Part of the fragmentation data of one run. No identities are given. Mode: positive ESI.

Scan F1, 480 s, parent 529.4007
<peak_mz>529.406 527.429 527.348 527.293 526.318 512.461 512.401 511.374 493.385 485.387 408.331 314.265 288.195 271.153 253.134 237.141 229.191 203.167 189.158 154.090 151.110 133.077</peak_mz>
<i>1.00 0.35 0.59 0.44 0.30 0.44 0.59 0.33 0.33 0.30 0.33 0.32 0.36 0.31 0.40 0.35 0.43 0.39 0.50 0.32 0.30 0.30</i>

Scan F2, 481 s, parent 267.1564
<peak_mz>267.154 265.146 265.121 251.198 233.192 209.034 185.132 181.128</peak_mz>
<i>1.00 0.10 0.13 0.19 0.10 0.19 0.10 0.10</i>

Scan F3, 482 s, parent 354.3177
<peak_mz>354.317 352.215 352.192 351.722 336.331 332.282 331.284 314.265 313.298 313.270 312.312 307.258 280.205 279.227 273.980 255.174 238.746 227.069 213.203 194.116 121.093 99.058</peak_mz>
<i>1.00 0.33 0.45 0.34 0.35 0.23 0.65 0.26 0.79 0.37 0.42 0.37 0.16 0.84 0.34 0.49 0.18 0.39 0.45 0.43 0.44 0.52</i>

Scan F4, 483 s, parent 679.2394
<peak_mz>677.428 677.351 676.437 565.423 487.331 461.368 389.230 366.136 365.136 365.065 365.029 338.109 337.107 337.044 330.219 273.155 267.158 253.142 235.178 199.089 174.084 99.079</peak_mz>
<i>0.18 0.08 0.09 0.09 0.09 0.09 0.09 0.38 1.00 0.17 0.11 0.11 0.42 0.15 0.08 0.11 0.09 0.10 0.08 0.10 0.08 0.08</i>

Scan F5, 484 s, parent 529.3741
<peak_mz>512.477 512.414 511.382 493.385 487.372 451.342 399.236 389.327 387.400 337.266 312.237 300.226 297.100 261.184 259.202 251.191 243.133 207.101 205.160 203.177 201.162 160.094</peak_mz>
<i>0.51 0.50 0.47 0.53 0.46 0.47 0.50 0.52 0.59 0.47 0.60 0.47 0.54 0.48 0.59 0.51 0.46 0.61 0.50 0.92 1.00 0.46</i>

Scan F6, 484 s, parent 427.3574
<peak_mz>425.326 425.288 409.364 382.362 287.206 255.176 219.211 219.124 215.186 205.181 203.188 193.191 177.098 161.101 159.107 159.082 133.094 121.105 96.079 95.093 95.055 83.075</peak_mz>
<i>1.00 0.47 0.62 0.45 0.43 0.35 0.56 0.45 0.39 0.39 0.35 0.48 0.38 0.41 0.42 0.37 0.50 0.46 0.46 0.57 0.34 0.47</i>

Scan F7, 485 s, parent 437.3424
<peak_mz>437.341 435.377 435.305 422.358 421.368 420.328 419.323 397.350 367.281 338.157 283.200 267.179 191.172 187.139 186.096 185.131 179.101 177.174 174.129 173.130 141.118 121.110</peak_mz>
<i>1.00 0.02 0.02 0.01 0.03 0.01 0.04 0.02 0.02 0.01 0.02 0.03 0.02 0.02 0.02 0.03 0.02 0.02 0.02 0.02 0.01 0.02</i>

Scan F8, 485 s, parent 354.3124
<peak_mz>337.292 333.305 332.308 331.281 317.317 315.290 314.298 313.293 302.306 297.250 293.231 279.224 255.801 223.214 215.145 185.075 184.054 149.132 147.083 135.110 123.087 105.033</peak_mz>
<i>0.27 0.34 0.49 1.00 0.17 0.13 0.28 0.36 0.49 0.28 0.14 0.49 0.25 0.36 0.26 0.37 0.60 0.46 0.36 0.29 0.44 0.36</i>

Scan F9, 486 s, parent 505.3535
<peak_mz>503.393 503.337 485.421 474.329 465.354 464.334 461.327 446.391 444.305 415.879 269.141 249.103 247.135 239.217 237.078 225.157 225.034 223.113 207.093 195.123 183.107 153.055</peak_mz>
<i>0.30 1.00 0.26 0.27 0.20 0.29 0.42 0.33 0.20 0.19 0.32 0.20 0.33 0.31 0.22 0.39 0.20 0.20 0.38 0.20 0.25 0.30</i>

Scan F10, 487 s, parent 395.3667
<peak_mz>395.366 393.348 377.331 317.297 290.287 287.279 284.230 275.274 255.203 227.187 199.137 175.139 159.121 149.131 145.100 140.152 133.111 133.080 121.107 111.121 109.088 91.055</peak_mz>
<i>1.00 0.20 0.13 0.11 0.10 0.14 0.13 0.12 0.12 0.09 0.10 0.09 0.15 0.12 0.11 0.10 0.10 0.09 0.10 0.10 0.11 0.15</i>

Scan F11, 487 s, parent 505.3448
<peak_mz>505.349 503.366 503.306 491.312 479.360 471.350 467.360 467.296 463.350 463.153 461.327 460.292 379.275 348.215 345.308 287.024 279.168 233.196 228.127 225.099 163.078 161.094</peak_mz>
<i>1.00 0.04 0.07 0.04 0.04 0.04 0.03 0.04 0.10 0.03 0.04 0.05 0.05 0.04 0.06 0.03 0.04 0.07 0.04 0.04 0.05 0.05</i>

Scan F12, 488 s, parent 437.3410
<peak_mz>435.355 421.364 419.334 404.353 353.283 341.239 297.177 293.299 283.197 281.228 217.127 213.186 213.104 195.179 189.103 179.061 177.169 144.036 143.080 141.128 137.091 89.062</peak_mz>
<i>0.90 0.52 1.00 0.65 0.52 0.58 0.55 0.57 0.52 0.55 0.60 0.51 0.91 0.53 0.67 0.58 0.51 0.70 0.54 0.51 0.68 0.74</i>

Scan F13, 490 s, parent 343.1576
<peak_mz>341.287 341.231 325.181 307.302 296.225 174.093 164.066 163.073 125.035 105.009 103.037 95.089</peak_mz>
<i>0.17 0.03 0.13 0.05 0.08 0.15 0.15 1.00 0.16 0.20 0.07 0.21</i>

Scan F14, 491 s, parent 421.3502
<peak_mz>421.351 419.181 405.349 382.219 377.215 325.244 293.108 283.237 269.234 243.207 239.149 229.198 206.163 205.206 189.167 185.137 182.118 180.987 179.183 161.123 159.118 119.088</peak_mz>
<i>1.00 0.08 0.07 0.07 0.07 0.09 0.08 0.11 0.16 0.11 0.07 0.11 0.07 0.07 0.10 0.08 0.09 0.11 0.10 0.09 0.07 0.09</i>

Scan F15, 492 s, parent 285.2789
<peak_mz>267.254 265.238 205.016 201.180 191.194 187.138 167.145 97.103</peak_mz>
<i>0.76 0.57 0.18 0.55 0.97 0.69 0.89 1.00</i>

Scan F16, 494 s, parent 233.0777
<peak_mz>233.076 233.032</peak_mz>
<i>1.00 0.16</i>

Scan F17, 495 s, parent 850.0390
<peak_mz>848.495 847.587 847.501 834.556 810.018 809.022 808.003 807.852 807.821 675.961 595.351 549.250 492.296 443.230 432.934 409.155 407.320 394.315 369.936 294.205 227.123 175.991</peak_mz>
<i>0.11 0.18 0.11 0.11 0.09 0.13 1.00 0.12 0.12 0.20 0.17 0.12 0.10 0.11 0.09 0.09 0.13 0.09 0.09 0.10 0.09 0.17</i>

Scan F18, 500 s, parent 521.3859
<peak_mz>519.376 519.315 506.348 501.316 486.429 480.355 352.225 297.234 281.161 266.045 245.146 243.164 242.149 223.081 221.128 209.116 191.083 147.076 143.105 127.075 123.028 103.037</peak_mz>
<i>1.00 0.31 0.20 0.25 0.17 0.37 0.21 0.17 0.25 0.15 0.24 0.21 0.24 0.15 0.21 0.57 0.22 0.23 0.32 0.34 0.19 0.36</i>

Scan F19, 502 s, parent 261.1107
<peak_mz>261.108 259.079</peak_mz>
<i>1.00 0.04</i>

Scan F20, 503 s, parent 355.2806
<peak_mz>355.281 353.259 319.302 313.315 313.287 312.328 312.267 300.167 285.260 195.103 193.078 177.133 101.092</peak_mz>
<i>1.00 0.12 0.12 0.10 0.06 0.52 0.16 0.06 0.15 0.13 0.17 0.19 0.14</i>

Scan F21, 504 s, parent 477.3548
<peak_mz>475.371 475.305 474.022 439.367 438.304 437.335 435.338 421.303 377.300 373.228 332.286 287.073 283.241 283.115 219.129 198.190 194.064 193.083 189.092 177.113 143.072 95.081</peak_mz>
<i>0.53 0.37 0.47 0.36 0.48 1.00 0.40 0.42 0.55 0.40 0.48 0.51 0.50 0.37 0.35 0.44 0.50 0.43 0.85 0.62 0.35 0.38</i>

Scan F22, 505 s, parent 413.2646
<peak_mz>413.261 411.360 396.349 394.404 353.066 341.180 301.132 261.216 239.169 231.153 217.143 213.158 191.184 189.014 188.972 179.101 159.112 155.075 151.149 133.047 109.099 95.090</peak_mz>
<i>1.00 0.15 0.04 0.02 0.02 0.02 0.04 0.02 0.03 0.02 0.02 0.02 0.02 0.02 0.02 0.03 0.02 0.02 0.02 0.02 0.02 0.03</i>

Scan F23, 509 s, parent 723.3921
<peak_mz>723.382 721.498 721.416 721.375 719.511 707.555 667.338 611.271 533.414 506.287 471.326 458.246 427.297 420.384 337.113 337.089 309.033 267.171 211.129 163.143 161.097 159.139</peak_mz>
<i>1.00 0.14 0.43 0.16 0.19 0.13 0.20 0.14 0.11 0.11 0.10 0.12 0.10 0.09 0.19 0.11 0.09 0.17 0.13 0.12 0.13 0.09</i>

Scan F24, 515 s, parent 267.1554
<peak_mz>267.156 265.012 249.127 244.965 238.178 125.053</peak_mz>
<i>1.00 0.11 0.19 0.13 0.18 0.17</i>

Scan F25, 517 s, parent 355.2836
<peak_mz>355.280 337.214 336.912 308.741 285.213 256.739 215.118 174.026</peak_mz>
<i>1.00 0.06 0.06 0.03 0.06 0.10 0.07 0.08</i>

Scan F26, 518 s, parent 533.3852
<peak_mz>533.386 531.372 531.328 531.066 530.383 518.424 494.350 430.293 413.259 389.305 323.155 320.146 277.228 277.128 275.115 197.115 151.089 143.105 140.114 135.076 109.072 97.065</peak_mz>
<i>1.00 0.94 0.14 0.16 0.35 0.17 0.16 0.15 0.15 0.15 0.15 0.26 0.21 0.17 0.33 0.21 0.23 0.34 0.14 0.17 0.17 0.17</i>

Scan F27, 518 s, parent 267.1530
<peak_mz>267.156 264.931 249.181 249.142 197.133 185.005</peak_mz>
<i>1.00 0.11 0.21 0.09 0.07 0.04</i>

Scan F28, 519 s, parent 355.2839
<peak_mz>355.279 353.243 353.122 339.373 337.248 312.310 301.725 269.227 222.041 93.076</peak_mz>
<i>1.00 0.13 0.11 0.12 0.10 0.08 0.04 0.12 0.12 0.23</i>

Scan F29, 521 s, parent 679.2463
<peak_mz>677.478 676.472 676.412 675.515 639.770 604.376 479.241 418.365 374.427 366.142 365.226 365.129 365.075 338.109 337.099 261.079 233.178 184.098 169.051 149.092 141.093 117.095</peak_mz>
<i>0.30 0.15 0.10 0.07 0.09 0.08 0.08 0.07 0.07 0.15 0.08 1.00 0.17 0.08 0.39 0.07 0.07 0.07 0.08 0.08 0.07 0.17</i>

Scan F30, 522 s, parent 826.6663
<peak_mz>824.637 824.577 823.647 823.573 823.463 810.681 809.685 808.664 664.595 647.619 646.614 629.595 628.588 617.579 616.619 282.277 266.287 265.269 264.268 253.270 252.262 175.137</peak_mz>
<i>0.08 0.06 0.08 0.07 0.06 0.06 0.20 0.38 0.07 0.14 0.25 0.07 0.15 0.06 0.07 0.13 0.06 0.23 1.00 0.10 0.17 0.07</i>

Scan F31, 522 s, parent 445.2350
<peak_mz>445.231 443.408 443.374 443.335 429.370 425.392 412.353 411.355 411.252 393.349 383.345 367.316 316.086 285.255 285.224 240.133 193.128 175.023 147.106 121.105 111.106 97.099</peak_mz>
<i>0.74 0.18 0.33 0.40 0.21 0.37 0.26 1.00 0.21 0.82 0.18 0.14 0.16 0.12 0.15 0.14 0.15 0.12 0.15 0.13 0.17 0.15</i>

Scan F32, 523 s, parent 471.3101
<peak_mz>471.309 469.374 469.349 469.307 469.280 465.388 454.504 452.429 436.410 429.391 380.317 333.274 263.240 255.230 237.263 226.964 215.106 189.168 161.143 135.098 125.093 97.067</peak_mz>
<i>1.00 0.07 0.06 0.05 0.07 0.06 0.07 0.05 0.05 0.08 0.10 0.07 0.05 0.05 0.07 0.07 0.09 0.09 0.06 0.10 0.08 0.08</i>

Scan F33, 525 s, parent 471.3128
<peak_mz>469.405 469.346 468.358 454.469 452.420 435.447 431.388 414.421 413.351 343.253 301.223 291.216 234.083 219.216 211.162 209.231 208.216 201.147 185.123 173.136 151.143 118.995</peak_mz>
<i>0.32 0.34 0.95 0.50 0.27 0.57 0.46 0.65 0.77 1.00 0.53 0.51 0.68 0.57 0.65 0.68 0.46 0.51 0.81 0.86 0.85 0.81</i>

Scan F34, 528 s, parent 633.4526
<peak_mz>633.444 631.445 617.524 605.439 541.458 459.253 447.202 426.218 399.327 375.209 366.198 321.204 321.166 317.191 311.260 291.138 285.206 227.114 199.153 190.126 171.105 166.124</peak_mz>
<i>1.00 0.39 0.21 0.17 0.15 0.15 0.23 0.17 0.21 0.19 0.26 0.23 0.15 0.16 0.21 0.21 0.18 0.21 0.18 0.30 0.19 0.22</i>

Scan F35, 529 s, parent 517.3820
<peak_mz>517.388 515.365 515.007 496.500 315.186 261.151 261.124 239.226 235.128 235.091 234.837 234.119 233.113 233.071 211.253 195.127 188.122 185.153 173.133</peak_mz>
<i>1.00 0.03 0.03 0.02 0.03 0.05 0.02 0.02 0.09 0.04 0.02 0.13 0.72 0.03 0.04 0.04 0.04 0.04 0.03</i>

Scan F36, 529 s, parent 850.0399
<peak_mz>847.528 809.004 807.997 785.521 655.971 579.369 543.937 512.436 447.293 367.171 363.226 359.954 331.146 318.922 299.937 265.175 248.927 228.911 175.141 163.074 161.134 101.051</peak_mz>
<i>0.13 0.14 1.00 0.13 0.19 0.13 0.13 0.14 0.20 0.17 0.14 0.16 0.17 0.16 0.12 0.14 0.20 0.14 0.15 0.13 0.15 0.16</i>

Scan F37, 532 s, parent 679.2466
<peak_mz>677.476 677.427 664.458 663.441 663.384 633.542 607.402 552.315 495.258 375.222 366.133 366.101 365.136 363.267 355.275 338.106 337.108 337.054 277.130 273.188 221.076 115.082</peak_mz>
<i>0.31 0.18 0.12 0.68 0.11 0.13 0.11 0.15 0.25 0.10 0.16 0.10 1.00 0.10 0.10 0.14 0.21 0.15 0.11 0.10 0.11 0.10</i>

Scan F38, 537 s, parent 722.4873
<peak_mz>722.492 719.507 685.432 685.355 665.471 665.445 664.434 663.454 663.353 608.394 607.397 607.333 552.335 551.330 496.266 495.262 440.198 439.192 384.142 383.143 327.079 101.048</peak_mz>
<i>0.09 0.10 0.42 0.14 0.10 0.10 0.53 1.00 0.22 0.15 0.28 0.08 0.19 0.35 0.20 0.52 0.16 0.25 0.10 0.17 0.25 0.08</i>

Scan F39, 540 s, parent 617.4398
<peak_mz>617.434 615.542 615.479 615.425 614.455 429.275 416.406 411.351 393.352 337.264 333.160 323.229 318.201 302.169 285.275 282.292 265.238 265.207 235.233 207.129 193.121 158.126</peak_mz>
<i>1.00 0.12 0.11 0.23 0.16 0.08 0.08 0.13 0.12 0.15 0.15 0.08 0.09 0.08 0.09 0.08 0.09 0.09 0.08 0.08 0.10 0.09</i>

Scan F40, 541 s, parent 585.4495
<peak_mz>583.457 567.465 566.449 551.483 551.457 413.360 412.359 411.366 411.305 398.350 397.346 397.290 383.259 317.174 290.269 275.180 271.121 231.214 181.193 172.094 154.097 107.050</peak_mz>
<i>0.24 0.04 0.05 0.04 0.05 0.10 0.26 1.00 0.13 0.05 0.04 0.04 0.04 0.04 0.04 0.05 0.04 0.04 0.03 0.04 0.07 0.05</i>

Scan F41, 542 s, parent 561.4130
<peak_mz>561.410 559.482 558.460 546.529 545.456 544.528 543.489 541.415 388.363 339.175 281.120 275.121 267.160 239.210 237.106 235.129 210.081 187.160 171.123 139.107 105.036 94.072</peak_mz>
<i>1.00 0.12 0.15 0.07 0.09 0.07 0.08 0.08 0.08 0.07 0.09 0.16 0.08 0.09 0.07 0.07 0.08 0.07 0.10 0.11 0.08 0.07</i>

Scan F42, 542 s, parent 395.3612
<peak_mz>395.367 393.304 379.341 379.258 375.253 328.322 323.203 302.277 223.158 216.155 199.119 196.126 175.154 173.133 165.054 161.134 161.096 159.119 157.104 133.108 123.096 109.100</peak_mz>
<i>1.00 0.20 0.17 0.11 0.14 0.14 0.15 0.16 0.11 0.13 0.16 0.20 0.14 0.16 0.15 0.18 0.18 0.11 0.11 0.18 0.16 0.21</i>

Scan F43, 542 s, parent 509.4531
<peak_mz>509.446 507.403 507.331 506.452 491.435 477.480 469.369 361.250 295.222 275.114 252.128 251.138 245.217 229.148 213.140 211.104 210.119 181.162 169.101 163.091 117.058 109.102</peak_mz>
<i>1.00 0.18 0.17 0.17 0.27 0.19 0.17 0.13 0.22 0.16 0.21 0.21 0.25 0.21 0.20 0.17 0.25 0.15 0.12 0.17 0.20 0.19</i>

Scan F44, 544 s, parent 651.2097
<peak_mz>648.485 647.456 631.621 618.487 576.507 411.341 379.245 361.233 355.278 352.323 338.121 338.091 337.194 337.105 316.269 282.235 264.246 263.225 252.095 250.191 249.121 210.109</peak_mz>
<i>0.06 0.11 0.07 0.06 0.07 0.13 0.08 0.08 0.11 0.06 0.08 0.13 0.06 1.00 0.06 0.05 0.05 0.06 0.06 0.07 0.05 0.05</i>

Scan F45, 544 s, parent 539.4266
<peak_mz>539.430 537.346 536.457 523.356 521.433 439.284 423.405 398.279 327.034 311.246 297.237 285.250 284.271 282.234 262.071 230.170 219.212 210.152 188.094 117.085 96.092 83.092</peak_mz>
<i>1.00 0.11 0.09 0.07 0.15 0.09 0.10 0.08 0.10 0.16 0.07 0.13 0.13 0.10 0.17 0.14 0.14 0.09 0.09 0.11 0.27 0.22</i>

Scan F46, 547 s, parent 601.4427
<peak_mz>601.435 599.493 599.411 598.582 598.476 423.364 411.376 387.265 327.204 321.194 320.227 319.197 318.195 317.175 315.182 275.193 259.246 227.200 192.179 185.135 162.121 123.052</peak_mz>
<i>1.00 0.10 0.09 0.08 0.14 0.08 0.09 0.08 0.08 0.11 0.08 0.12 0.12 0.84 0.07 0.08 0.07 0.10 0.08 0.08 0.13 0.08</i>

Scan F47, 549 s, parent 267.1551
<peak_mz>267.151 251.181 249.135 232.146 123.094 111.088</peak_mz>
<i>1.00 0.09 0.19 0.08 0.13 0.09</i>

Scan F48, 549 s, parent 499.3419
<peak_mz>499.338 497.455 497.265 496.408 495.961 475.402 371.297 259.058 254.164 242.149 217.184 215.104 206.156 181.015 95.041</peak_mz>
<i>1.00 0.22 0.10 0.16 0.05 0.09 0.09 0.19 0.10 0.15 0.13 0.12 0.15 0.18 0.17</i>

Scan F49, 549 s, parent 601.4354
<peak_mz>599.481 599.435 599.352 598.465 595.924 413.379 412.358 412.203 411.360 401.336 365.129 347.175 319.214 318.161 317.164 311.252 227.209 189.110 173.135 171.125 167.145 121.104</peak_mz>
<i>0.18 0.17 0.07 0.06 0.07 0.07 0.23 0.06 0.77 0.06 0.13 0.08 0.10 0.10 1.00 0.06 0.08 0.08 0.08 0.08 0.08 0.08</i>

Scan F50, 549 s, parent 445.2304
<peak_mz>443.434 443.385 443.333 443.247 427.304 397.342 390.140 389.182 384.282 360.325 346.180 333.109 315.097 277.041 259.028 249.194 243.188 233.236 169.983 166.122</peak_mz>
<i>0.32 0.19 1.00 0.17 0.31 0.16 0.27 0.29 0.16 0.27 0.20 0.15 0.38 0.21 0.26 0.20 0.24 0.30 0.34 0.24</i>

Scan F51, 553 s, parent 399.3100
<peak_mz>399.307 397.368 397.263 396.389 394.699 384.086 383.363 361.376 355.316 339.346 299.165 235.078 163.073 159.118 141.157 113.079 83.062</peak_mz>
<i>1.00 0.12 0.12 0.14 0.09 0.05 0.16 0.12 0.12 0.14 0.15 0.11 0.18 0.12 0.14 0.13 0.15</i>

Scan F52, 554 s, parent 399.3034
<peak_mz>399.309 397.341 396.699 380.346 380.291 227.101</peak_mz>
<i>1.00 0.11 0.05 0.08 0.06 0.10</i>

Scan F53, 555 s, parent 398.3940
<peak_mz>398.398 396.378 396.256 381.399 379.394 370.403 355.373 355.346 341.237 337.093 203.176 200.151 110.112 95.092 83.066</peak_mz>
<i>1.00 0.17 0.04 0.09 0.14 0.07 0.11 0.28 0.09 0.14 0.14 0.10 0.17 0.17 0.14</i>

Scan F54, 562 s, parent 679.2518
<peak_mz>677.523 677.464 662.595 439.356 399.317 394.339 383.268 368.247 366.131 365.140 365.033 339.089 338.116 337.103 325.294 324.315 283.183 260.161 241.140 211.126 115.060 83.056</peak_mz>
<i>0.13 0.05 0.03 0.03 0.04 0.05 0.03 0.04 0.26 1.00 0.05 0.03 0.12 0.34 0.04 0.04 0.03 0.04 0.04 0.04 0.05 0.04</i>

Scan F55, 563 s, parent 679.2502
<peak_mz>677.531 677.470 677.235 675.488 417.336 395.283 367.134 366.138 366.074 365.136 365.072 339.094 338.110 337.104 336.972 309.280 281.141 275.176 233.161 183.120 173.139 140.070</peak_mz>
<i>0.20 0.10 0.03 0.04 0.04 0.04 0.04 0.27 0.06 1.00 0.05 0.06 0.15 0.42 0.03 0.04 0.04 0.04 0.04 0.03 0.03 0.04</i>

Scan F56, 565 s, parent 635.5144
<peak_mz>635.517 633.486 633.441 599.459 429.309 426.418 412.356 411.364 411.324 407.359 395.364 349.174 337.121 335.182 325.189 311.308 295.152 211.093 184.117 167.103 161.127 133.107</peak_mz>
<i>1.00 0.26 0.18 0.09 0.11 0.08 0.15 0.39 0.13 0.10 0.12 0.08 0.13 0.11 0.08 0.15 0.08 0.11 0.10 0.10 0.12 0.10</i>

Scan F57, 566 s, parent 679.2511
<peak_mz>677.601 677.512 676.499 399.334 379.249 379.218 367.125 366.136 366.094 365.135 365.070 365.006 361.229 338.099 337.102 279.191 259.152 258.162 211.095 175.129 173.160 163.150</peak_mz>
<i>0.04 0.36 0.07 0.06 0.04 0.03 0.05 0.23 0.05 1.00 0.07 0.04 0.04 0.09 0.37 0.04 0.04 0.03 0.04 0.04 0.05 0.05</i>

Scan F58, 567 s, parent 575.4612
<peak_mz>575.468 541.426 366.160 365.147 365.114 339.126 338.107 337.109 321.246 320.146 319.228 311.273 295.232 261.116 261.097 249.124 195.131 189.165 173.107 169.862 155.092 155.057</peak_mz>
<i>1.00 0.05 0.05 0.07 0.05 0.06 0.08 0.07 0.12 0.05 0.23 0.06 0.05 0.10 0.06 0.07 0.06 0.07 0.06 0.04 0.05 0.06</i>

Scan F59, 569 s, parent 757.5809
<peak_mz>757.582 755.599 755.544 755.398 741.436 712.431 672.446 617.471 615.508 595.651 486.306 445.223 416.365 401.232 389.189 349.200 261.136 239.237 227.196 210.103 186.114 175.143</peak_mz>
<i>1.00 0.07 0.07 0.07 0.04 0.05 0.06 0.04 0.05 0.05 0.04 0.07 0.05 0.04 0.04 0.05 0.05 0.05 0.05 0.04 0.04 0.06</i>

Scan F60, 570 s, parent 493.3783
<peak_mz>489.790 473.317 472.682 471.800 426.797 423.245 383.220 383.134 382.262 382.224 381.289 381.256 381.190 354.801 341.279 325.810 269.108 266.215 251.094 241.226 175.106 149.067</peak_mz>
<i>0.37 0.14 0.21 0.23 0.24 0.23 0.27 0.20 0.20 0.63 0.49 1.00 0.51 0.39 0.30 0.30 0.33 0.20 0.20 0.72 0.28 0.22</i>

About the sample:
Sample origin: Homo sapiens
Mass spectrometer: maXis
Preparation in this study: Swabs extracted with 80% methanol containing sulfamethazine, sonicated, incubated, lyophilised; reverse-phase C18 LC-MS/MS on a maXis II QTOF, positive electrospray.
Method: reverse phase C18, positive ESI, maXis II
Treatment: decomposition of donor body outdoors
Extract: 80% methanol
Material: skin swab
Clinical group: deceased
Project: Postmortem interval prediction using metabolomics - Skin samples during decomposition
